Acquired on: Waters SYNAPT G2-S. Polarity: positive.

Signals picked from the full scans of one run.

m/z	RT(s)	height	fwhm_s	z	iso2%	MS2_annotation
459.304	75	4.6e3	21	-	-
107.086	75	4.4e3	21	-	-
385.273	80	1.1e6	14	1	-
848.767	80	2.3e5	21	1	-	TG 50:2, C53H98O6 [M+NH4]+
387.285	80	7.6e4	17	-	-
119.086	80	4.4e4	17	-	-
614.481	80	3.3e4	14	-	-
361.273	80	2.0e4	17	-	-
822.750	80	1.2e4	29	1	-
695.500	80	1.2e4	17	-	-
105.070	80	7.3e3	17	-	-
650.641	80	5.6e3	17	-	-
133.064	80	4.9e3	17	-	-
834.752	80	4.2e3	30	1	-
118.065	80	4.1e3	26	-	-
613.181	80	3.8e3	56	-	-
239.148	80	3.4e3	17	-	-
297.045	80	1.6e3	21	-	-
603.532	83	1.5e5	30	1	13
732.544	83	4.6e4	17	-	-
579.524	83	2.0e4	42	-	-
263.129	83	2.0e4	14	-	-
723.464	83	1.4e4	12	-	-
551.500	83	1.2e4	29	1	-
611.183	83	1.0e4	51	-	-
824.764	83	7.2e3	21	-	-
836.764	83	3.8e3	26	-	-
537.164	83	3.1e3	30	-	-
725.517	88	5.5e4	12	-	-
282.279	88	1.3e4	12	-	-
761.735	88	6.9e3	16	1	-
133.076	92	1.9e5	17	-	-	C8H9N2+
784.664	92	1.0e4	16	-	-
577.517	96	2.8e5	38	1	-	C37H69O4+
842.500	96	2.3e4	25	-	-
832.531	96	1.5e4	21	-	-
834.523	96	4.9e3	30	-	-
806.567	101	6.6e6	14	1	-	C46H80NO8P [M+H]+
832.582	101	3.8e6	14	1	-
804.551	101	2.2e5	14	1	-
